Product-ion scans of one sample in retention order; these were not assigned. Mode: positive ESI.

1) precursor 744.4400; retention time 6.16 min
113.069 <0.30>
115.085 <0.24>
136.064 <0.17>
162.049 <0.18>
367.171 <0.16>
368.277 <0.23>
383.197 <0.24>
415.195 <0.18>
437.191 <0.57>
479.258 <0.26>
480.277 <0.18>
482.363 <0.22>
497.267 <0.26>
498.271 <0.35>
514.297 <1.00>
515.299 <0.41>
516.300 <0.21>
539.765 <0.17>
579.313 <0.17>
607.311 <0.31>
741.031 <0.19>
742.374 <0.16>

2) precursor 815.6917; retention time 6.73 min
116.923 <0.12>
118.915 <0.11>
135.007 <0.10>
172.039 <0.07>
184.073 <1.00>
185.078 <0.15>
234.951 <0.07>
309.949 <0.12>
345.050 <0.10>
352.198 <0.06>
429.181 <0.08>
548.804 <0.11>
592.023 <0.08>
599.246 <0.07>
600.834 <0.07>
616.626 <0.06>
644.305 <0.08>
671.150 <0.08>
676.966 <0.07>
680.768 <0.08>
755.031 <0.09>
759.040 <0.07>

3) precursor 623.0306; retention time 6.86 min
197.130 <0.24>
226.889 <0.25>
259.133 <0.22>
268.919 <0.23>
290.925 <0.23>
293.197 <0.30>
372.968 <0.25>
393.978 <0.23>
394.962 <0.22>
396.959 <0.27>
415.975 <0.32>
477.983 <0.29>
482.895 <0.26>
498.011 <0.25>
514.916 <0.22>
540.006 <1.00>
541.240 <0.26>
558.016 <0.56>
602.052 <0.22>
620.386 <0.53>
621.111 <0.23>
623.036 <0.84>

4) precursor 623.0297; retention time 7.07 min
167.997 <0.48>
191.957 <0.39>
283.929 <0.42>
287.942 <0.39>
289.953 <0.46>
290.926 <0.51>
292.932 <0.47>
351.963 <0.52>
355.144 <0.45>
393.328 <0.43>
393.961 <0.55>
411.979 <0.39>
415.995 <0.45>
435.978 <0.41>
457.037 <0.38>
475.994 <0.43>
540.013 <0.77>
541.013 <0.69>
558.018 <0.45>
560.974 <0.45>
614.850 <0.45>
623.030 <1.00>

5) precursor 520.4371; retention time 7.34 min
110.956 <0.14>
115.972 <0.14>
148.908 <0.12>
196.863 <0.08>
201.125 <0.10>
220.173 <0.12>
240.850 <0.11>
242.283 <1.00>
243.083 <0.10>
243.287 <0.22>
245.058 <0.05>
277.819 <0.10>
282.283 <0.13>
301.143 <0.21>
333.023 <0.08>
406.786 <0.07>
478.346 <0.10>
486.286 <0.09>
499.317 <0.07>
518.346 <0.10>

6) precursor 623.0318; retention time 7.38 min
102.037 <0.38>
176.044 <0.43>
179.178 <0.32>
242.296 <0.37>
271.995 <0.42>
331.958 <0.34>
353.961 <0.41>
374.006 <0.58>
382.744 <0.33>
393.976 <0.42>
394.962 <0.34>
413.974 <0.56>
429.160 <0.48>
436.040 <0.38>
456.017 <0.35>
475.999 <0.50>
477.994 <0.39>
478.993 <0.33>
481.058 <0.33>
540.012 <1.00>
541.010 <0.36>
623.035 <0.92>

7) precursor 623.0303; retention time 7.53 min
123.999 <0.24>
187.998 <0.24>
212.919 <0.23>
214.182 <0.27>
230.871 <0.22>
254.939 <0.20>
264.275 <0.19>
267.958 <0.22>
270.319 <0.26>
280.256 <0.20>
290.932 <0.26>
335.210 <0.20>
351.964 <0.24>
415.972 <0.26>
435.978 <0.22>
455.987 <0.27>
475.985 <0.58>
477.995 <0.20>
506.082 <0.24>
540.010 <0.42>
540.999 <0.21>
623.031 <1.00>

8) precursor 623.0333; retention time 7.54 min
126.053 <0.38>
145.080 <0.30>
173.115 <0.30>
186.969 <0.36>
188.958 <0.34>
260.925 <0.30>
263.055 <0.34>
269.970 <0.33>
310.996 <0.37>
415.970 <0.33>
455.997 <0.44>
457.983 <0.32>
475.987 <0.33>
477.979 <0.78>
478.993 <0.37>
520.008 <0.34>
540.000 <1.00>
558.019 <0.75>
604.015 <0.48>
618.998 <0.34>
620.443 <0.37>
623.039 <0.99>

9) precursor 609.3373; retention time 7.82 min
142.941 <0.07>
164.929 <0.11>
178.136 <0.06>
184.066 <0.09>
196.865 <0.06>
220.176 <0.07>
238.180 <0.08>
265.167 <0.06>
285.972 <0.09>
286.006 <0.06>
299.267 <0.05>
307.222 <0.08>
342.205 <0.06>
353.277 <0.05>
414.221 <0.06>
481.101 <0.08>
495.389 <0.08>
534.312 <0.08>
546.636 <0.05>
556.013 <0.08>
606.485 <0.06>
609.340 <1.00>

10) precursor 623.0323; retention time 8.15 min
163.050 <0.45>
164.931 <0.38>
186.969 <0.35>
238.066 <0.36>
277.097 <0.35>
289.944 <0.37>
291.068 <0.38>
331.962 <0.36>
354.946 <0.38>
374.302 <0.35>
394.035 <0.35>
415.967 <0.51>
424.201 <0.47>
455.986 <0.36>
457.012 <0.33>
476.040 <0.33>
477.986 <0.79>
478.996 <0.33>
540.009 <0.38>
541.016 <0.44>
558.021 <0.35>
623.033 <1.00>

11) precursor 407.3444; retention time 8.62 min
109.105 <0.09>
123.118 <0.12>
124.995 <0.11>
151.082 <0.10>
166.159 <0.07>
169.005 <0.08>
171.998 <0.06>
184.073 <1.00>
185.079 <0.08>
245.158 <0.07>
247.244 <0.07>
264.266 <0.44>
264.330 <0.08>
265.274 <0.13>
285.146 <0.10>
311.147 <0.08>
325.270 <0.08>
331.164 <0.07>
347.232 <0.09>
360.348 <0.10>
363.176 <0.07>
368.388 <0.07>

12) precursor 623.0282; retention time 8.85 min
96.043 <0.38>
151.147 <0.30>
157.154 <0.30>
173.987 <0.32>
175.137 <0.29>
177.037 <0.27>
202.975 <0.35>
261.149 <0.36>
265.158 <0.33>
275.142 <0.28>
306.943 <0.27>
314.797 <0.30>
355.241 <0.28>
410.024 <0.28>
416.948 <0.31>
421.201 <0.29>
477.980 <0.42>
503.175 <0.28>
540.009 <0.91>
541.004 <0.31>
558.017 <1.00>
606.436 <0.30>

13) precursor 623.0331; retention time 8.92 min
125.100 <0.25>
204.090 <0.20>
206.888 <0.23>
227.012 <0.24>
248.001 <0.20>
292.103 <0.21>
302.059 <0.26>
311.952 <0.20>
350.998 <0.19>
362.225 <0.18>
371.963 <0.20>
382.052 <0.29>
393.970 <0.20>
455.985 <0.20>
477.007 <0.20>
511.350 <0.21>
540.006 <0.50>
558.015 <0.41>
568.982 <0.18>
618.538 <0.20>
620.130 <0.24>
623.034 <1.00>

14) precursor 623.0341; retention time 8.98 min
242.293 <0.37>
271.841 <0.39>
274.094 <0.48>
278.137 <0.39>
293.269 <0.36>
301.213 <0.34>
305.254 <0.35>
337.248 <0.34>
368.346 <0.49>
385.163 <0.37>
428.156 <0.45>
445.236 <0.38>
453.280 <0.36>
455.997 <0.42>
477.985 <0.45>
535.419 <0.35>
541.013 <0.38>
556.974 <0.35>
558.214 <0.41>
620.422 <0.34>
620.462 <0.35>
623.032 <1.00>

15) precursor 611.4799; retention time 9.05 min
150.125 <0.20>
167.036 <0.12>
184.080 <0.09>
208.762 <0.13>
224.882 <0.09>
230.261 <0.11>
250.191 <0.10>
288.226 <0.11>
306.240 <1.00>
306.290 <0.13>
307.240 <0.09>
308.243 <0.10>
329.250 <0.10>
374.304 <0.66>
375.311 <0.19>
425.405 <0.10>
436.974 <0.09>
460.343 <0.20>
496.290 <0.15>
594.376 <0.13>
609.348 <0.10>
609.484 <0.09>

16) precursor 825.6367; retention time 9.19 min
104.107 <0.08>
127.153 <0.09>
155.075 <0.11>
164.936 <0.07>
168.065 <0.08>
184.073 <1.00>
185.079 <0.07>
200.001 <0.09>
217.198 <0.10>
271.117 <0.08>
298.212 <0.07>
422.364 <0.07>
464.127 <0.07>
489.320 <0.07>
548.957 <0.07>
569.352 <0.07>
642.576 <0.08>
655.311 <0.07>
687.640 <0.07>
766.571 <0.12>
785.454 <0.09>
823.669 <0.09>

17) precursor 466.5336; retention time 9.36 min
85.102 <0.10>
86.099 <0.06>
97.088 <0.09>
107.088 <0.05>
108.084 <0.07>
123.990 <0.05>
155.831 <0.03>
177.124 <0.07>
184.073 <0.06>
195.037 <0.06>
214.249 <0.11>
223.085 <0.06>
230.243 <0.04>
230.823 <0.06>
259.018 <0.08>
270.311 <0.06>
294.366 <0.03>
366.399 <0.05>
366.970 <0.03>
371.852 <0.06>
433.292 <0.05>
466.534 <1.00>

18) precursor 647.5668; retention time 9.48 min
82.945 <0.12>
132.979 <0.11>
133.090 <0.16>
137.014 <0.13>
156.945 <0.14>
162.913 <0.14>
173.016 <0.16>
176.059 <0.12>
198.870 <0.12>
207.922 <0.12>
238.975 <0.10>
286.309 <0.11>
341.187 <0.12>
507.353 <0.14>
509.471 <0.15>
537.233 <0.14>
580.539 <0.15>
587.552 <0.13>
644.472 <0.14>
645.451 <0.12>
645.615 <0.11>
647.567 <1.00>

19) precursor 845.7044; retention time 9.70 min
145.090 <0.06>
157.125 <0.06>
174.053 <0.07>
184.074 <1.00>
185.074 <0.06>
188.986 <0.06>
203.129 <0.06>
209.007 <0.05>
254.819 <0.07>
352.288 <0.07>
372.167 <0.06>
407.292 <0.07>
421.238 <0.05>
456.023 <0.06>
545.192 <0.07>
563.463 <0.05>
602.497 <0.05>
659.594 <0.11>
661.612 <0.19>
662.604 <0.08>
842.751 <0.07>
845.694 <0.11>

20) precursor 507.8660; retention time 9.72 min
89.059 <0.56>
133.083 <0.53>
167.026 <0.54>
175.097 <1.00>
184.893 <0.55>
184.952 <0.48>
203.129 <0.67>
291.186 <0.46>
327.342 <0.56>
346.336 <0.51>
352.329 <0.47>
381.308 <0.51>
413.813 <0.50>
421.217 <0.47>
436.178 <0.51>
473.329 <0.63>
476.808 <0.54>
477.442 <0.48>
479.412 <0.52>
505.338 <0.47>
505.461 <0.48>
505.734 <0.51>

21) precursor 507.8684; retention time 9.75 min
54.974 <1.00>
97.065 <0.60>
117.095 <0.78>
125.093 <0.79>
140.918 <0.68>
148.939 <0.63>
166.092 <0.91>
188.101 <0.69>
197.231 <0.63>
207.097 <0.74>
233.175 <0.74>
252.182 <0.81>
258.110 <0.63>
282.320 <0.83>
293.194 <0.78>
302.823 <0.63>
308.201 <0.67>
487.374 <0.63>
492.575 <0.65>
493.506 <0.62>
505.304 <0.63>
505.360 <0.73>

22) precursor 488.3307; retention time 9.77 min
165.987 <0.15>
184.077 <0.12>
193.118 <0.15>
206.877 <0.16>
235.021 <0.12>
304.829 <0.15>
305.132 <0.27>
305.166 <0.14>
318.117 <0.12>
351.236 <0.15>
358.979 <0.12>
361.191 <0.60>
362.193 <0.25>
371.247 <0.13>
388.964 <0.12>
416.956 <0.14>
417.256 <1.00>
418.254 <0.13>
418.317 <0.13>
473.315 <0.37>
474.317 <0.27>
488.333 <0.39>

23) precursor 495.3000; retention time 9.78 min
87.044 <0.03>
101.067 <0.02>
113.130 <0.03>
132.096 <0.03>
181.961 <0.03>
200.879 <0.03>
223.186 <0.04>
226.252 <0.04>
242.281 <0.04>
251.154 <0.03>
270.313 <0.07>
271.315 <0.03>
272.294 <0.03>
343.810 <0.02>
362.204 <0.02>
363.193 <0.03>
381.796 <0.03>
447.294 <0.03>
465.340 <0.03>
492.535 <0.02>
493.544 <0.05>
495.299 <1.00>

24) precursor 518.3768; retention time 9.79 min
123.113 <0.10>
147.113 <0.08>
184.890 <0.19>
232.096 <0.12>
247.976 <0.08>
252.059 <0.10>
252.226 <0.09>
270.313 <0.11>
305.130 <0.23>
306.128 <0.12>
315.097 <0.09>
361.194 <1.00>
361.241 <0.10>
362.195 <0.32>
366.726 <0.10>
413.259 <0.09>
417.252 <0.26>
418.264 <0.11>
473.327 <0.13>
475.320 <0.08>
515.357 <0.27>
515.390 <0.08>

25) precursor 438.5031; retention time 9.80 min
89.059 <0.09>
105.079 <0.10>
115.077 <0.11>
124.088 <0.10>
142.900 <0.06>
149.022 <0.06>
150.118 <0.12>
186.219 <0.12>
191.863 <0.06>
198.150 <0.06>
227.096 <0.12>
237.999 <0.07>
242.141 <0.06>
242.290 <0.12>
246.095 <0.07>
256.267 <0.07>
270.310 <0.06>
271.036 <0.06>
271.121 <0.07>
293.235 <0.07>
436.339 <0.06>
438.504 <1.00>

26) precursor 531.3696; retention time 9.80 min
140.068 <0.21>
144.074 <0.12>
149.097 <0.13>
155.108 <0.12>
172.992 <0.15>
176.067 <0.12>
219.168 <0.13>
249.066 <0.17>
249.101 <0.15>
284.284 <0.10>
305.130 <0.35>
306.131 <0.19>
350.086 <0.12>
361.193 <1.00>
361.261 <0.10>
362.193 <0.34>
417.256 <0.39>
417.304 <0.11>
473.315 <0.29>
474.321 <0.17>
495.304 <0.12>
508.980 <0.10>

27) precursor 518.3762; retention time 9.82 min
113.130 <0.35>
184.075 <0.25>
237.031 <0.25>
245.067 <0.25>
270.317 <0.47>
273.252 <0.26>
296.201 <0.25>
305.130 <0.32>
360.880 <0.24>
361.192 <1.00>
362.191 <0.25>
381.299 <0.24>
417.260 <0.83>
440.305 <0.27>
446.971 <0.33>
471.039 <0.25>
473.323 <0.38>
515.200 <0.30>
515.354 <0.60>
516.352 <0.49>
516.438 <0.24>
516.849 <0.25>

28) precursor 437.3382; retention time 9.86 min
74.977 <0.63>
83.046 <0.79>
86.097 <1.00>
195.084 <0.80>
198.974 <0.67>
207.042 <0.75>
214.255 <0.59>
217.951 <0.78>
218.051 <0.66>
230.995 <0.60>
270.332 <0.60>
279.152 <0.63>
289.131 <0.62>
296.286 <0.57>
337.145 <0.55>
339.859 <0.30>
347.343 <0.50>
418.415 <0.59>
435.803 <0.38>

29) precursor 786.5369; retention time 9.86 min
117.091 <0.10>
166.056 <0.06>
175.132 <0.23>
175.185 <0.07>
177.156 <0.05>
184.074 <1.00>
184.112 <0.07>
185.077 <0.11>
197.116 <0.05>
201.130 <0.06>
215.145 <0.11>
233.175 <0.07>
244.161 <0.15>
273.188 <0.10>
291.222 <0.09>
292.213 <0.06>
331.729 <0.05>
389.780 <0.06>
577.535 <0.06>
605.556 <0.06>
770.399 <0.06>
783.489 <0.06>

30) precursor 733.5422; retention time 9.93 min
99.118 <0.07>
101.061 <0.06>
115.075 <0.07>
184.071 <0.07>
201.071 <0.05>
206.894 <0.07>
237.049 <0.07>
291.220 <0.06>
309.200 <0.07>
329.200 <0.06>
331.983 <0.07>
342.345 <0.08>
353.214 <0.05>
439.309 <0.05>
451.360 <0.06>
483.354 <0.05>
489.540 <0.06>
490.517 <0.06>
521.791 <0.05>
615.496 <0.06>
731.479 <0.09>
733.541 <1.00>

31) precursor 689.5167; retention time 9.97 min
87.041 <0.15>
98.919 <0.07>
113.132 <0.06>
140.145 <0.07>
175.145 <0.08>
195.007 <0.09>
213.145 <0.07>
305.242 <0.06>
335.214 <0.08>
338.969 <0.06>
399.244 <0.07>
445.258 <0.07>
499.957 <0.07>
509.352 <0.06>
525.335 <0.13>
535.548 <0.09>
588.469 <0.06>
628.315 <0.07>
641.473 <0.06>
684.835 <0.07>
687.442 <0.06>
689.518 <1.00>

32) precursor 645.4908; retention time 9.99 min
90.067 <0.11>
107.088 <0.05>
109.097 <0.05>
114.115 <0.05>
123.118 <0.06>
130.166 <0.11>
157.117 <0.06>
195.109 <0.05>
219.136 <0.05>
250.999 <0.06>
278.286 <0.07>
280.996 <0.05>
284.281 <0.06>
293.028 <0.06>
342.783 <0.06>
441.833 <0.06>
453.191 <0.07>
460.175 <0.06>
475.160 <0.06>
507.433 <0.06>
597.263 <0.05>
645.493 <1.00>

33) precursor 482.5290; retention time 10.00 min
88.077 <0.13>
177.127 <0.11>
224.173 <0.11>
225.147 <0.10>
226.255 <0.09>
228.236 <0.09>
228.266 <0.14>
247.966 <0.09>
254.284 <0.17>
256.240 <0.13>
259.277 <0.14>
282.150 <0.11>
282.307 <0.19>
283.310 <0.14>
284.284 <0.13>
324.363 <0.15>
368.185 <0.09>
382.962 <0.11>
458.547 <0.11>
464.509 <0.12>
480.547 <1.00>
482.528 <0.24>

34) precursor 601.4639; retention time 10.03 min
87.044 <0.08>
160.041 <0.08>
175.135 <0.08>
184.893 <0.06>
202.047 <0.11>
249.226 <0.07>
267.272 <0.09>
302.283 <0.06>
324.087 <0.07>
355.237 <0.06>
357.158 <0.06>
371.228 <0.07>
399.169 <0.06>
424.303 <0.07>
447.315 <0.08>
475.302 <0.06>
558.575 <0.06>
559.017 <0.06>
566.089 <0.06>
598.590 <0.09>
599.465 <0.06>
601.466 <1.00>

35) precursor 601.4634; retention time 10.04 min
115.075 <0.05>
142.165 <0.06>
144.074 <0.05>
158.173 <0.04>
207.100 <0.05>
215.056 <0.07>
242.284 <0.05>
269.187 <0.04>
307.267 <0.05>
310.008 <0.05>
311.212 <0.04>
337.211 <0.05>
341.367 <0.06>
371.215 <0.05>
376.339 <0.05>
410.826 <0.05>
467.998 <0.05>
477.476 <0.05>
594.308 <0.04>
599.349 <0.04>
599.393 <0.04>
601.465 <1.00>

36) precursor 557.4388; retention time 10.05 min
87.044 <0.07>
132.993 <0.10>
147.111 <0.08>
162.991 <0.08>
167.170 <0.08>
206.888 <0.08>
253.067 <0.09>
254.282 <0.06>
284.810 <0.09>
285.902 <0.07>
292.082 <0.08>
299.198 <0.06>
335.196 <0.06>
345.774 <0.07>
359.314 <0.07>
424.372 <0.06>
430.067 <0.08>
480.391 <0.07>
540.394 <0.07>
554.584 <0.07>
555.441 <0.06>
557.437 <1.00>

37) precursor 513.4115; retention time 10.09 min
127.032 <0.07>
254.286 <0.07>
256.261 <0.07>
258.285 <0.08>
268.290 <0.07>
274.025 <0.06>
285.818 <0.06>
323.222 <0.06>
336.795 <0.07>
338.398 <0.06>
371.178 <0.06>
381.792 <0.07>
401.403 <0.06>
426.796 <0.11>
426.825 <0.06>
464.521 <0.07>
469.305 <0.06>
492.550 <0.07>
510.397 <0.07>
510.568 <0.07>
511.566 <0.12>
513.412 <1.00>

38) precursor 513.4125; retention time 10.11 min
90.979 <0.06>
107.102 <0.08>
123.087 <0.07>
125.122 <0.06>
133.080 <0.07>
200.862 <0.08>
211.991 <0.08>
214.095 <0.07>
237.113 <0.07>
240.273 <0.06>
242.852 <0.07>
248.167 <0.08>
256.259 <0.12>
282.233 <0.08>
283.262 <0.07>
391.973 <0.08>
403.282 <0.06>
493.548 <0.06>
510.563 <0.20>
511.362 <0.14>
511.560 <0.08>
513.412 <1.00>

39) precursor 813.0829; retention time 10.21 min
87.042 <0.10>
101.097 <0.10>
117.090 <0.33>
166.130 <0.09>
175.134 <0.16>
176.137 <0.20>
177.108 <0.10>
184.074 <1.00>
186.081 <0.10>
186.127 <0.10>
200.128 <0.10>
204.132 <0.10>
215.148 <0.31>
215.170 <0.10>
229.140 <0.09>
233.171 <0.14>
244.167 <0.10>
262.178 <0.10>
587.548 <0.12>
809.651 <0.12>
810.588 <0.12>
810.628 <0.12>

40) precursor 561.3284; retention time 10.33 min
123.116 <0.13>
173.010 <0.09>
223.890 <0.10>
256.818 <0.10>
281.295 <0.11>
282.279 <1.00>
299.306 <0.18>
309.327 <0.32>
310.312 <0.97>
327.336 <0.37>
333.150 <0.13>
363.175 <0.10>
399.260 <0.10>
400.190 <0.11>
447.336 <0.11>
473.402 <0.10>
479.363 <0.14>
516.319 <0.10>
558.698 <0.11>
559.381 <0.27>
559.516 <0.49>
561.328 <0.41>

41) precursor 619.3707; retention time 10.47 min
123.995 <0.33>
125.993 <0.32>
186.222 <0.25>
206.842 <0.24>
208.897 <0.23>
253.241 <0.35>
413.974 <0.27>
421.111 <0.24>
433.206 <0.31>
445.291 <0.26>
449.357 <0.24>
455.976 <0.25>
540.006 <0.30>
551.014 <0.25>
558.002 <0.26>
559.507 <0.45>
560.514 <0.46>
583.455 <0.31>
605.438 <0.23>
616.434 <0.23>
617.006 <0.25>
619.371 <1.00>

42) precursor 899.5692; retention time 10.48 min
87.043 <0.13>
176.139 <0.13>
177.119 <0.15>
200.122 <0.14>
203.137 <0.15>
253.180 <0.11>
299.253 <0.10>
300.255 <0.11>
311.252 <0.12>
417.249 <0.12>
516.998 <0.11>
536.487 <0.11>
565.054 <0.13>
637.547 <0.11>
674.636 <0.11>
693.100 <0.13>
739.545 <0.12>
784.598 <0.11>
845.104 <0.12>
846.439 <0.10>
890.281 <0.13>
899.568 <1.00>

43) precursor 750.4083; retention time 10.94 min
80.949 <0.13>
87.042 <0.17>
184.073 <0.29>
203.130 <0.18>
217.110 <0.16>
242.280 <0.13>
254.862 <0.18>
275.059 <0.13>
307.148 <0.14>
337.802 <0.12>
344.355 <0.12>
359.201 <0.16>
472.982 <0.12>
505.405 <0.12>
607.557 <0.13>
655.550 <0.12>
709.380 <1.00>
710.381 <0.34>
711.379 <0.47>
712.388 <0.20>
746.841 <0.15>
748.494 <0.22>

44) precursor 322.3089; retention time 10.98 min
97.057 <0.15>
110.059 <0.33>
124.074 <0.08>
124.121 <0.11>
132.080 <0.15>
138.094 <0.08>
139.100 <0.08>
150.125 <0.12>
173.096 <0.11>
180.136 <0.15>
184.042 <0.11>
194.151 <0.06>
208.171 <0.15>
226.901 <0.13>
305.197 <0.08>
322.310 <1.00>

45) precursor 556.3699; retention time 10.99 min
88.047 <0.61>
162.999 <0.80>
165.112 <0.55>
185.190 <0.60>
204.982 <0.52>
210.120 <0.76>
221.117 <0.69>
242.274 <0.49>
260.857 <0.58>
283.259 <0.62>
283.321 <1.00>
289.249 <0.51>
299.259 <0.54>
299.294 <0.50>
307.193 <0.60>
311.301 <0.54>
312.299 <0.61>
313.275 <0.53>
487.742 <0.50>
535.570 <0.49>
547.840 <0.52>
553.624 <0.51>

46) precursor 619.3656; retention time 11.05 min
162.999 <0.26>
176.059 <0.25>
204.127 <0.26>
204.994 <0.31>
240.853 <0.28>
242.271 <0.31>
254.926 <0.31>
308.938 <0.36>
311.284 <0.25>
325.201 <0.28>
354.953 <0.37>
482.996 <0.30>
503.309 <0.25>
516.560 <0.26>
539.999 <0.25>
559.384 <0.27>
573.355 <0.41>
600.474 <0.26>
616.569 <0.28>
617.384 <0.27>
617.584 <0.34>
619.364 <1.00>

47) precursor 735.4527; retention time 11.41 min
171.974 <0.10>
184.963 <0.13>
216.920 <0.12>
225.145 <0.11>
247.113 <0.12>
277.211 <0.14>
288.946 <0.13>
321.107 <0.13>
329.006 <0.08>
394.762 <0.11>
402.266 <0.14>
454.357 <0.12>
467.037 <0.12>
501.337 <0.15>
616.998 <0.08>
618.505 <0.09>
625.809 <0.15>
628.422 <0.10>
640.992 <0.08>
679.417 <0.08>
715.516 <0.09>
735.451 <1.00>

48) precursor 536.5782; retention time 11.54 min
80.949 <0.11>
97.098 <0.12>
149.043 <0.12>
162.069 <0.13>
198.223 <0.11>
200.201 <0.10>
205.045 <0.11>
254.238 <0.12>
254.284 <0.18>
262.246 <0.10>
266.275 <0.11>
281.291 <0.20>
282.281 <0.62>
283.278 <0.11>
284.290 <0.26>
297.094 <0.13>
415.115 <0.10>
475.281 <0.12>
492.548 <0.12>
503.090 <0.11>
533.538 <0.10>
536.575 <1.00>

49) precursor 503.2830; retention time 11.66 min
90.977 <0.13>
120.983 <0.11>
128.004 <0.09>
140.994 <0.11>
200.069 <0.14>
287.258 <0.08>
291.233 <0.09>
299.174 <0.13>
320.860 <0.10>
335.199 <0.10>
376.991 <0.10>
399.233 <0.22>
401.236 <0.10>
445.224 <0.15>
457.277 <0.10>
458.280 <0.10>
458.347 <0.12>
492.302 <0.10>
500.523 <0.12>
501.359 <0.13>
501.522 <0.12>
503.284 <1.00>

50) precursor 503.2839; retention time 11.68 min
120.077 <0.09>
132.982 <0.12>
138.054 <0.16>
191.035 <0.09>
202.973 <0.12>
209.087 <0.14>
242.844 <0.12>
299.136 <0.12>
316.170 <0.12>
321.299 <0.12>
339.094 <0.10>
340.703 <0.13>
369.006 <0.09>
382.322 <0.12>
399.236 <0.10>
453.056 <0.09>
457.272 <0.21>
463.404 <0.09>
466.494 <0.13>
473.082 <0.13>
501.465 <0.09>
503.281 <1.00>

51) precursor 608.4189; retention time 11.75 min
87.044 <0.04>
172.979 <0.04>
177.066 <0.04>
208.900 <0.04>
213.775 <0.04>
243.939 <0.04>
255.228 <0.05>
258.893 <0.04>
279.116 <0.04>
280.263 <0.04>
281.289 <0.05>
282.311 <0.05>
283.266 <0.05>
284.292 <0.11>
313.015 <0.05>
318.177 <0.04>
319.231 <0.04>
342.786 <0.04>
492.561 <0.04>
587.258 <0.04>
605.388 <0.06>
608.420 <1.00>

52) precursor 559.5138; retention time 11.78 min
80.947 <0.16>
87.038 <0.14>
175.011 <0.13>
176.064 <0.13>
198.113 <0.11>
203.261 <0.18>
208.888 <0.17>
233.065 <0.12>
242.023 <0.10>
252.860 <0.18>
308.298 <0.11>
312.304 <0.10>
359.053 <0.12>
364.976 <0.11>
429.282 <0.11>
474.219 <0.10>
515.316 <0.19>
516.329 <0.14>
518.978 <0.11>
546.231 <0.12>
556.579 <0.12>
559.513 <1.00>

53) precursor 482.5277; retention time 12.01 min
139.074 <0.12>
186.993 <0.14>
203.063 <0.13>
254.281 <0.13>
256.272 <0.13>
256.296 <0.10>
269.108 <0.15>
278.983 <0.11>
280.989 <0.12>
286.053 <0.10>
286.315 <0.17>
303.048 <0.11>
354.982 <0.09>
363.994 <0.10>
381.198 <0.13>
394.113 <0.10>
400.997 <0.10>
458.410 <0.11>
471.565 <0.09>
480.505 <0.12>
480.548 <1.00>
482.532 <0.27>

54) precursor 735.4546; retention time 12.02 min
135.004 <0.16>
175.962 <0.20>
187.124 <0.14>
198.091 <0.12>
224.953 <0.16>
265.958 <0.12>
268.961 <0.18>
285.095 <0.12>
303.955 <0.14>
328.994 <0.16>
369.307 <0.14>
402.819 <0.11>
417.301 <0.12>
418.841 <0.11>
536.436 <0.16>
602.960 <0.13>
617.455 <0.20>
690.987 <0.20>
719.006 <0.15>
732.459 <0.13>
733.560 <0.17>
735.448 <1.00>

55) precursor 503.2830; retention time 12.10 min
107.082 <0.13>
107.966 <0.13>
133.972 <0.19>
136.009 <0.16>
168.078 <0.17>
183.061 <0.14>
189.057 <0.13>
216.934 <0.15>
227.075 <0.15>
230.989 <0.15>
255.167 <0.18>
296.974 <0.18>
309.127 <0.17>
318.983 <0.16>
341.202 <0.16>
353.240 <0.14>
399.234 <0.19>
457.276 <0.33>
485.257 <0.19>
500.511 <0.20>
501.371 <0.16>
503.279 <1.00>

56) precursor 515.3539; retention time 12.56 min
90.977 <0.16>
135.000 <0.17>
181.956 <0.14>
256.265 <0.35>
257.267 <0.15>
263.197 <0.19>
271.150 <0.14>
274.262 <0.15>
283.252 <0.15>
290.789 <0.14>
293.167 <0.15>
325.144 <0.14>
388.126 <0.15>
391.293 <0.14>
447.816 <0.15>
469.314 <0.16>
471.795 <0.15>
473.822 <0.14>
474.280 <0.14>
512.502 <0.15>
513.495 <0.14>
515.357 <1.00>

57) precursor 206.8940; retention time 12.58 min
71.069 <0.11>
80.944 <0.06>
105.047 <0.10>
107.046 <0.09>
108.077 <0.07>
124.088 <0.10>
135.067 <0.08>
135.103 <0.08>
147.084 <0.05>
148.086 <0.09>
150.067 <1.00>
151.074 <0.08>
165.176 <0.08>
166.099 <0.11>
192.133 <0.06>

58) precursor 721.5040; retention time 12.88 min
86.093 <0.14>
87.044 <0.13>
96.926 <0.12>
121.099 <0.16>
181.085 <0.16>
196.859 <0.11>
216.922 <0.12>
226.950 <0.14>
262.172 <0.13>
283.272 <0.11>
324.810 <0.11>
333.098 <0.11>
407.969 <0.13>
440.672 <0.13>
488.326 <0.11>
551.326 <0.23>
607.385 <0.26>
608.397 <0.11>
608.468 <0.11>
627.542 <0.15>
663.452 <0.15>
685.434 <1.00>

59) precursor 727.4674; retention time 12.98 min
685.435 <1.00>
686.437 <0.45>
687.441 <0.10>

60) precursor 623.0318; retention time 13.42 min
104.998 <0.29>
218.912 <0.30>
245.948 <0.32>
330.944 <0.53>
333.941 <0.30>
352.033 <0.29>
354.945 <0.30>
362.259 <0.33>
393.979 <0.69>
415.985 <0.39>
416.952 <0.50>
426.762 <0.32>
457.664 <0.32>
475.995 <0.46>
478.001 <0.36>
478.975 <0.31>
497.014 <0.33>
540.008 <0.84>
558.025 <0.63>
560.022 <0.32>
580.126 <0.32>
623.036 <1.00>

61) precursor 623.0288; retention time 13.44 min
95.091 <0.22>
125.988 <0.24>
163.014 <0.23>
184.911 <0.25>
214.913 <0.25>
248.983 <0.37>
291.945 <0.28>
302.843 <0.28>
302.902 <0.25>
308.899 <0.24>
311.967 <0.23>
351.962 <0.25>
393.969 <0.65>
413.982 <0.31>
455.436 <0.23>
455.990 <0.46>
475.986 <0.25>
477.987 <0.37>
529.694 <0.28>
540.009 <0.79>
558.020 <0.43>
623.028 <1.00>

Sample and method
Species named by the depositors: Homo sapiens
Acquired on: maXis
Preparation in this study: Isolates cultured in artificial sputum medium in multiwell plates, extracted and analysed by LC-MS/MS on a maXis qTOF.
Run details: material: culture; medium: artificial sputum medium
Data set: CF Strains ASM Media
Keywords: Cystic Fibrosis, isolates, pathogen
